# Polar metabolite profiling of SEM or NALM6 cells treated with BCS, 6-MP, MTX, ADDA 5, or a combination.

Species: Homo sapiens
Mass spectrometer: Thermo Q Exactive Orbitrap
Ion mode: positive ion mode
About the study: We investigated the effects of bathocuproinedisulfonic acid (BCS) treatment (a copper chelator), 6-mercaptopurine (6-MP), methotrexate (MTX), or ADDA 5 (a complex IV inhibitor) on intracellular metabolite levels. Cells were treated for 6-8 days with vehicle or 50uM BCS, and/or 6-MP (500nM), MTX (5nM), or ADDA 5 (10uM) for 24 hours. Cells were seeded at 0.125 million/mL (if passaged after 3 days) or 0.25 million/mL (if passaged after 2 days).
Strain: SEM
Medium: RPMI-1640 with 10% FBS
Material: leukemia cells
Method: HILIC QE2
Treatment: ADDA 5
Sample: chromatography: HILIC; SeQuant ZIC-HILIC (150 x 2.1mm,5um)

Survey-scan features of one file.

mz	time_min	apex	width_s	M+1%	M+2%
417.996	5.55	3.5e5	48	-	-
810.006	5.55	3.2e5	22	-	-
414.234	5.55	2.3e5	23	-	-
529.077	5.55	1.0e5	35	-	-
154.061	5.55	9.4e4	26	-	-
212.164	5.55	8.8e4	42	-	-
204.123	5.58	1.0e6	25	-	-
413.960	5.60	2.6e5	48	-	-
285.107	5.63	4.6e5	49	-	-
459.974	5.63	1.5e5	84	-	-
240.069	5.63	1.3e5	20	-	-
276.071	5.65	6.8e5	57	-	-
414.042	5.65	5.4e5	64	-	-
267.097	5.65	1.8e5	62	-	-
413.787	5.65	1.8e5	13	-	-
362.973	5.65	1.2e5	19	-	-
381.967	5.65	1.1e5	20	-	-
158.118	5.65	9.2e4	16	-	-
344.071	5.67	2.2e5	16	-	-
316.102	5.67	1.6e5	129	-	-
240.050	5.67	1.6e5	16	-	-
244.064	5.67	1.2e5	46	-	-
164.055	5.67	1.2e5	12	-	-
205.126	5.67	1.1e5	23	-	-
370.273	5.70	1.0e6	6	-	-
286.055	5.70	4.1e5	19	-	-
129.105	5.70	4.0e5	20	-	-
160.043	5.70	1.3e5	13	-	-
108.044	5.70	1.1e5	33	-	-
432.096	5.72	9.4e5	16	-	-
398.976	5.72	4.5e5	16	-	-
418.105	5.72	1.7e5	10	-	-
413.952	5.72	1.6e5	7	-	-
199.984	5.72	1.5e5	33	-	-
286.139	5.72	1.5e5	101	-	-
499.120	5.72	1.4e5	10	-	-
344.117	5.72	1.3e5	23	-	-
341.097	5.75	4.0e5	42	-	-
384.085	5.75	2.2e5	17	-	-
814.973	5.75	1.6e5	45	-	-
360.111	5.75	1.5e5	28	-	-
403.005	5.75	1.4e5	17	-	-
217.097	5.75	1.3e5	13	-	-
144.982	5.77	8.6e5	88	-	-
332.097	5.77	7.7e5	17	20	-
286.103	5.77	5.0e5	54	-	-
246.061	5.77	5.0e5	16	-	-
146.980	5.77	3.6e5	59	-	-
241.082	5.77	3.5e5	20	-	-
309.126	5.77	3.2e5	14	-	-
112.051	5.77	2.7e5	17	-	-
184.006	5.77	2.0e5	67	-	-
325.102	5.77	1.9e5	52	-	-
217.118	5.77	1.8e5	23	-	-
370.123	5.77	1.4e5	16	-	-
269.113	5.77	1.4e5	26	-	-
268.093	5.77	1.4e5	13	-	-
400.106	5.77	1.3e5	23	-	-
90.547	5.77	1.0e5	83	-	-
255.061	5.77	9.4e4	10	-	-
395.072	5.77	9.4e4	9	-	-
228.050	5.77	9.1e4	7	-	-
288.090	5.79	7.0e5	19	23	-
385.087	5.79	6.3e5	20	23	-
140.034	5.79	4.4e5	16	-	-
286.091	5.79	3.2e5	26	-	-
323.087	5.79	2.9e5	20	-	-
301.102	5.79	2.6e5	20	-	-
338.097	5.79	1.9e5	26	-	-
345.086	5.79	1.8e5	17	-	-
316.066	5.79	1.5e5	22	-	-
527.114	5.79	1.3e5	13	-	-
316.113	5.79	1.3e5	20	-	-
288.071	5.79	1.3e5	19	-	-
667.009	5.79	1.1e5	13	-	-
581.009	5.79	1.1e5	6	-	-
336.092	5.79	1.1e5	28	-	-
384.103	5.79	1.0e5	22	-	-
326.097	5.79	9.1e4	14	-	-
359.108	5.82	1.0e6	23	-	-
271.038	5.82	1.0e6	19	12	-
816.930	5.82	6.7e5	165	-	-
186.095	5.82	4.8e5	80	-	-
444.124	5.82	2.8e5	16	-	-
369.092	5.82	2.8e5	62	-	-
697.019	5.82	2.5e5	14	-	-
371.108	5.82	2.3e5	16	-	-
433.097	5.82	1.9e5	13	-	-
188.092	5.82	1.5e5	17	-	-
289.072	5.82	1.3e5	25	-	-
163.071	5.82	1.2e5	29	-	-
413.775	5.82	1.1e5	6	-	-
101.071	5.82	1.1e5	49	-	-
350.080	5.82	9.9e4	28	-	-
130.086	5.82	9.7e4	36	-	-
146.045	5.82	9.5e4	7	-	-
381.991	5.82	9.3e4	7	-	-
834.031	5.82	8.7e4	7	-	-
207.076	5.84	4.9e5	22	-	-
454.054	5.84	4.9e5	16	21	-
413.082	5.84	4.5e5	17	-	-
304.066	5.84	4.1e5	33	-	-
346.978	5.84	4.0e5	23	-	-
140.016	5.84	2.5e5	28	-	-
335.105	5.84	2.5e5	22	-	-
348.994	5.84	2.3e5	25	-	-
403.098	5.84	2.2e5	17	-	-
302.989	5.84	2.0e5	26	-	-
620.062	5.84	2.0e5	44	-	-
179.081	5.84	1.7e5	41	-	-
320.999	5.84	1.6e5	29	-	-
329.061	5.84	1.6e5	13	-	-
165.996	5.84	1.5e5	32	-	-
348.064	5.84	1.3e5	25	-	-
318.081	5.84	1.2e5	39	-	-
254.066	5.84	1.2e5	28	-	-
664.456	5.84	1.1e5	32	-	-
181.050	5.84	1.1e5	30	-	-
406.015	5.84	1.0e5	38	-	-
344.097	5.84	8.8e4	9	-	-
269.076	5.87	1.1e6	23	11	-
367.005	5.87	5.5e5	25	-	-
537.092	5.87	4.7e5	16	24	-
385.069	5.87	4.3e5	82	-	-
526.022	5.87	2.4e5	14	-	-
350.002	5.87	2.2e5	35	-	-
153.042	5.87	2.2e5	25	-	-
132.107	5.87	2.0e5	14	-	-
122.006	5.87	1.4e5	38	-	-
139.113	5.87	1.1e5	9	-	-
89.060	5.87	1.1e5	38	-	-
140.071	5.87	1.1e5	38	-	-
358.367	5.87	9.8e4	29	-	-
209.044	5.87	8.8e4	12	-	-
561.074	5.89	5.1e5	23	29	-
398.118	5.89	3.8e5	51	-	-
112.039	5.89	3.5e5	42	-	-
336.023	5.89	2.9e5	35	-	-
296.097	5.89	2.8e5	51	-	-
169.015	5.89	2.2e5	30	-	-
243.050	5.89	1.8e5	23	-	-
261.060	5.89	1.8e5	19	-	-
154.097	5.89	1.8e5	25	-	-
310.111	5.89	1.7e5	85	-	-
221.092	5.89	1.5e5	22	-	-
147.092	5.89	1.5e5	77	-	-
760.959	5.89	1.1e5	7	-	-
227.055	5.89	1.0e5	20	-	-
138.116	5.92	1.1e6	19	-	-
162.076	5.92	5.5e5	25	-	-
272.087	5.92	3.5e5	61	-	-
91.107	5.92	3.4e5	17	-	-
591.084	5.92	2.5e5	66	-	-
200.055	5.92	1.6e5	45	-	-
394.170	5.92	1.3e5	6	-	-
312.116	5.92	1.3e5	39	-	-
304.150	5.92	1.2e5	15	-	-
254.011	5.92	1.1e5	42	-	-
170.007	5.92	1.1e5	29	-	-
410.165	5.92	1.1e5	9	-	-
223.071	5.92	9.4e4	16	-	-
362.080	5.94	2.4e5	29	-	-
227.102	5.94	2.4e5	30	-	-
679.009	5.94	1.6e5	38	-	-
320.023	5.94	1.5e5	32	-	-
244.190	5.96	3.7e5	89	-	-
383.000	5.96	2.0e5	30	-	-
226.090	5.96	1.6e5	22	-	-
198.185	5.96	1.6e5	75	-	-
133.099	5.96	1.3e5	13	-	-
762.591	5.96	1.1e5	22	-	-
209.092	5.99	3.1e5	20	-	-
459.070	5.99	2.7e5	32	-	-
150.001	5.99	1.9e5	41	-	-
502.243	5.99	1.2e5	16	-	-
209.154	5.99	1.1e5	67	-	-
312.117	5.99	1.1e5	45	-	-
234.185	5.99	1.0e5	16	-	-
362.157	5.99	1.0e5	9	-	-
319.020	6.01	7.4e5	41	-	-
181.097	6.01	1.8e5	36	-	-
191.027	6.01	1.5e5	25	-	-
441.059	6.01	1.2e5	30	-	-
158.118	6.01	9.7e4	16	-	-
320.108	6.01	9.5e4	6	-	-
420.955	6.04	3.3e5	71	-	-
245.113	6.04	2.3e5	23	-	-
283.078	6.04	9.1e4	15	-	-
335.015	6.06	3.7e5	35	-	-
272.124	6.06	3.7e5	48	-	-
228.098	6.06	2.3e5	25	-	-
365.091	6.06	2.2e5	76	-	-
205.082	6.06	1.3e5	57	-	-
260.124	6.06	9.5e4	26	-	-
419.964	6.09	6.0e5	170	-	-
263.102	6.09	1.1e5	15	-	-
117.102	6.09	1.1e5	36	-	-
388.106	6.09	1.0e5	51	-	-
318.118	6.09	1.0e5	15	-	-
154.061	6.09	1.0e5	20	-	-
